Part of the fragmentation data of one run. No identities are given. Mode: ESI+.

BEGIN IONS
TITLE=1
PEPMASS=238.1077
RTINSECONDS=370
103.0568 15
120.0824 100
121.0858 12
END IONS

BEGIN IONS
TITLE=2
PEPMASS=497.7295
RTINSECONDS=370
116.0738 100
120.0836 19
136.0753 50
185.0566 15
187.1070 12
229.1552 68
231.0603 17
233.1300 53
233.1629 13
244.0947 28
248.0850 26
260.0890 23
261.1241 16
262.1039 21
279.1312 15
313.1198 13
359.1189 30
376.1867 17
443.1575 17
456.1703 23
461.1703 19
478.1904 17
END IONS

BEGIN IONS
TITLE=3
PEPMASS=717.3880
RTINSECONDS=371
169.1337 10
229.1537 6
245.1132 100
246.1167 13
292.1279 4
296.1965 5
310.1414 9
342.1790 9
381.2116 15
409.2068 48
410.2095 10
455.2650 12
472.2927 6
480.2816 14
508.2760 45
509.2798 12
555.3315 5
583.3237 45
584.3298 15
607.3421 15
608.3463 7
682.3947 6
END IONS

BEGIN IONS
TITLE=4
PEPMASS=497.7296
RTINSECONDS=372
116.0717 100
120.0834 14
133.0623 17
136.0763 72
147.0794 13
185.0560 12
229.1548 26
230.0768 13
233.1261 50
244.0935 36
248.0916 31
261.1248 13
279.1330 21
282.1037 10
313.1153 12
331.1177 11
341.1805 10
359.1162 39
360.1186 10
427.1907 11
461.1626 11
478.1930 22
END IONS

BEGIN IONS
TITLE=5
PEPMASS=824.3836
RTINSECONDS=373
212.1041 20
213.0877 8
217.0835 7
229.1549 100
230.1557 15
274.0919 12
275.1017 8
288.1171 10
376.1545 13
383.2310 6
440.2492 60
441.2524 14
473.1661 18
491.1755 58
492.1786 16
516.2084 7
534.2178 29
535.2232 9
562.2155 42
563.2173 12
647.3065 18
648.3071 9
END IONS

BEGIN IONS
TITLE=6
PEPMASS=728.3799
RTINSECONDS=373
169.1331 23
183.1489 14
212.1034 20
229.1566 82
230.1174 15
245.1146 100
246.1182 14
259.0897 18
310.1392 19
344.1825 24
381.2187 20
382.2108 15
409.2032 49
410.2045 14
426.2048 14
440.2489 20
480.2921 19
508.2783 59
509.2828 16
583.3201 25
607.3441 14
608.3597 16
END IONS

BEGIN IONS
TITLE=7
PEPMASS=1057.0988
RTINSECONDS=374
245.1134 100
246.1180 13
355.1599 5
373.1718 9
486.2626 5
583.3250 36
584.3284 12
638.3480 4
827.4302 27
828.4327 18
829.4350 5
END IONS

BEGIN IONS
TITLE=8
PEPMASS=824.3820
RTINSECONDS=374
212.1040 20
217.0815 14
229.1552 100
230.1564 13
274.0918 13
275.1013 8
288.1185 9
343.1987 7
358.1382 6
376.1536 13
383.2257 6
440.2495 59
441.2521 12
473.1666 19
491.1770 65
492.1808 16
516.2114 8
534.2209 25
535.2192 8
562.2158 34
563.2166 9
647.3027 18
END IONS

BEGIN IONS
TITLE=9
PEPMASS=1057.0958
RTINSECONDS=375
229.1545 4
245.1137 100
246.1132 12
342.1656 4
356.1551 5
373.1681 13
428.2218 4
440.2322 4
583.3250 24
584.3261 10
638.3406 4
827.4299 30
828.4352 13
829.4394 6
893.4694 4
926.5007 4
END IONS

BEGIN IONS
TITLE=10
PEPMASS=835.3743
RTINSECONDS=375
187.1084 7
197.1264 9
227.1003 8
229.1547 100
230.1097 10
244.1295 14
245.1107 47
286.1766 8
299.1707 8
344.1936 8
376.1537 11
406.2325 8
410.1934 9
440.2454 32
441.2451 14
452.1867 11
473.1663 12
491.1766 34
524.2424 9
534.2159 18
562.2139 14
583.3271 9
END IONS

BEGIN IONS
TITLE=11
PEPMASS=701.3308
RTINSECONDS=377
167.0820 9
195.1139 5
212.1028 14
215.1385 5
227.0664 12
229.1553 100
230.1171 8
230.1615 7
245.0764 21
245.1155 17
288.1231 5
316.1123 23
317.1172 5
325.1885 5
343.1874 9
412.1860 6
440.2469 20
482.1951 6
517.1990 6
534.2177 15
644.0141 6
699.2543 5
END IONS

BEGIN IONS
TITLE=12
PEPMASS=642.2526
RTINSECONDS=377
130.0524 7
147.0752 8
155.0850 4
167.0826 93
183.1470 5
185.0599 6
195.0766 100
196.0791 9
202.0838 4
215.1416 7
229.1562 11
244.0943 5
244.1311 5
245.0773 5
262.1022 10
263.1082 6
353.1645 10
381.1525 4
496.1786 6
END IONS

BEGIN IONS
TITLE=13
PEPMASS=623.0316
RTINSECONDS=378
269.9382 5
287.9526 5
289.9428 8
290.9310 6
329.9577 5
331.9552 9
351.9589 8
353.9542 4
391.9784 4
393.9710 18
413.9771 14
415.9727 15
455.9879 18
457.9826 5
475.9906 20
477.9889 35
478.9821 7
540.0057 94
541.0068 14
558.0169 35
559.0134 4
623.0319 100
END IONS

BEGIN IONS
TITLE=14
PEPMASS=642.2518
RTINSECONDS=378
116.0727 7
130.0505 5
130.0669 4
147.0781 5
155.0807 4
167.0823 72
168.0876 4
185.0545 8
195.0768 100
196.0796 9
227.0684 5
229.1590 13
230.1168 5
245.0759 7
262.1036 17
353.1595 10
354.1623 5
381.1475 8
382.1595 6
496.1851 6
544.1752 6
END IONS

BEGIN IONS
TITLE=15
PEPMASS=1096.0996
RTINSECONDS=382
229.1545 6
245.1182 9
344.1841 100
345.1812 19
383.2203 6
472.2288 8
506.2198 8
519.2882 7
537.3019 9
583.3171 20
584.3371 10
619.3412 6
638.3485 7
848.4570 10
848.5125 6
926.5040 23
927.4911 8
928.4985 6
948.4908 11
949.4702 7
991.5656 7
1032.6040 9
END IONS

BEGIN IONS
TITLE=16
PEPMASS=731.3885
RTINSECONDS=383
169.1336 22
199.1081 9
217.1294 11
227.1027 14
229.1559 40
230.1179 18
230.1570 9
245.1131 100
246.1142 10
263.1388 9
342.1818 14
344.1826 20
409.2034 21
437.2035 38
438.2061 10
455.2612 15
508.2733 9
536.2674 30
537.2759 11
583.3197 44
584.3265 20
729.2825 10
END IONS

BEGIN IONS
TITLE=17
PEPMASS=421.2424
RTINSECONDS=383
120.0815 7
146.0256 9
146.0603 6
151.1239 88
152.1280 13
170.0598 7
174.1213 5
179.1197 16
180.1222 7
188.1494 6
207.1145 100
208.1149 11
209.1220 5
211.1409 7
215.1387 18
216.1408 5
222.0544 5
245.1639 6
277.0678 5
305.1432 6
307.1268 5
376.2382 5
END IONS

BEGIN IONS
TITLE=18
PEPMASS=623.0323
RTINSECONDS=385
287.9464 5
289.9405 8
291.9386 4
331.9534 11
351.9600 6
353.9537 7
373.9637 5
391.9796 4
393.9709 21
395.9656 5
413.9753 13
415.9703 15
416.9653 5
455.9860 21
457.9850 6
475.9938 19
477.9891 36
478.9769 5
540.0052 90
541.0104 12
558.0172 34
623.0319 100
END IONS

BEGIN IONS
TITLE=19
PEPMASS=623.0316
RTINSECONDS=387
204.9734 4
229.1534 4
289.9478 4
329.9586 4
331.9524 10
351.9601 10
353.9544 6
354.9409 4
373.9606 5
393.9706 20
413.9759 14
415.9726 13
455.9861 16
457.9831 6
475.9910 17
477.9896 35
540.0042 93
541.0132 9
558.0164 30
623.0314 100
END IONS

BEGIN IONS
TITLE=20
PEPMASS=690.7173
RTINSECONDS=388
185.0919 10
195.1161 10
211.1059 10
211.1422 13
215.1368 14
229.1536 45
230.1560 10
244.1254 12
245.1132 100
246.1165 29
308.1612 11
308.1966 10
342.1841 13
358.2144 10
406.1908 17
411.1853 12
455.2554 10
534.2162 10
583.3221 26
584.3338 10
638.3521 10
639.3540 10
END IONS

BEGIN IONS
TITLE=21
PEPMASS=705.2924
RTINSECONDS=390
120.0823 19
195.1148 16
202.0918 13
212.1411 13
217.0823 14
217.1368 12
222.0969 13
229.1541 36
230.1152 15
245.1171 17
250.0895 16
313.1487 18
314.1339 13
323.1669 14
331.1614 61
344.1860 14
375.1360 100
376.1417 22
428.2159 62
429.2208 12
462.2227 12
489.2180 14
END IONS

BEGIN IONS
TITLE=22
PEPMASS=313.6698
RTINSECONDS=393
116.0725 19
132.1040 5
156.1042 7
178.0618 8
206.0551 27
273.1335 100
274.1368 16
301.1249 14
END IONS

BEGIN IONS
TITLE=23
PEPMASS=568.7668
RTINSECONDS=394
127.0913 6
141.1052 12
155.1186 7
169.0956 10
186.1243 100
187.1264 8
201.1230 37
214.1197 21
229.1529 7
230.1172 10
244.1298 10
256.1257 7
266.1488 7
284.1239 51
285.1255 11
312.1531 26
330.1683 10
369.2134 16
397.2088 24
398.2139 14
429.2340 7
496.2793 10
END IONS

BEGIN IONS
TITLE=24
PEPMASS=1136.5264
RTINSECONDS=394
215.1431 10
230.1118 17
245.1173 14
284.1219 27
344.1815 12
397.2083 29
398.2158 13
480.2038 12
496.2859 12
497.2765 15
610.3177 28
640.2920 12
709.3900 22
825.4346 46
826.4412 21
838.4079 15
923.4117 84
924.4204 39
1038.5541 22
1040.5597 11
1133.4773 10
1136.5206 100
END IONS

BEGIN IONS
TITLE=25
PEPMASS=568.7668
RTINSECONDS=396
127.0893 8
141.1050 13
155.0807 10
169.0978 19
186.1247 100
187.1262 14
201.1237 34
202.1271 7
214.1192 21
229.1183 6
230.1146 9
266.1501 9
284.1252 61
285.1289 9
312.1554 34
313.1571 8
330.1643 10
369.2119 14
397.2090 32
398.2113 7
468.2791 8
496.2776 14
END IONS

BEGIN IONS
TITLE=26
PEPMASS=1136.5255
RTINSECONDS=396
230.1156 9
284.1233 26
369.2114 13
397.2091 36
468.2813 10
496.2809 33
497.2318 11
610.3159 24
611.3230 10
625.3195 16
640.2920 13
709.3880 29
710.3853 15
825.4363 51
826.4365 28
827.4421 11
923.4131 90
924.4204 49
925.4202 10
1038.5565 28
1039.5510 21
1136.5298 100
END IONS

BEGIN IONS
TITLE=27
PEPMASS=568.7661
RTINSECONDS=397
141.1039 12
155.0819 8
169.0980 13
186.1245 100
187.1270 8
201.1232 34
214.1193 20
229.1235 6
266.1481 6
284.1246 58
285.1260 8
299.1001 6
300.1538 6
312.1545 28
313.1594 6
330.1673 7
369.2151 19
397.2067 30
398.2130 6
429.2380 9
468.2861 6
496.2778 12
END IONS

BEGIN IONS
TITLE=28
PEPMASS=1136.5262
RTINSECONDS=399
284.1222 21
369.2141 9
397.2073 38
398.2105 10
496.2743 32
527.2084 10
610.3212 28
611.3204 10
625.3204 16
640.2972 13
709.3903 29
710.3876 11
825.4360 50
826.4375 23
827.4393 9
838.4344 13
923.4149 100
924.4218 42
925.4250 13
1038.5554 21
1039.5577 15
1136.5278 99
END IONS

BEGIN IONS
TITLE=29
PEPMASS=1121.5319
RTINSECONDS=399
183.1516 7
212.1413 7
217.1185 6
230.1136 14
245.1145 9
253.1253 5
326.2122 9
337.2243 11
338.2288 7
344.1855 12
365.2214 19
366.2184 13
583.3195 6
594.3201 27
595.3270 10
596.3228 6
728.2983 6
781.4681 8
926.5037 8
927.4891 8
1104.4922 8
1121.5269 100
END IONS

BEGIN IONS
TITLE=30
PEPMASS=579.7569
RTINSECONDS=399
127.0886 5
141.1041 11
155.0821 4
169.0957 12
186.1246 100
187.1216 10
201.1245 16
211.1458 4
214.1181 20
284.1242 25
285.1274 4
312.1566 9
330.1666 9
369.2135 5
397.2104 13
496.2778 4
END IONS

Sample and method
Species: Staphylococcus aureus
Acquired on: maXis
Setting: anaerobic culture
Method: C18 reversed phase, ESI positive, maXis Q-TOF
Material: culture supernatant XAD16 extract
Treatment: monoculture
Strain: JE2
Medium: BHI liquid medium
Title: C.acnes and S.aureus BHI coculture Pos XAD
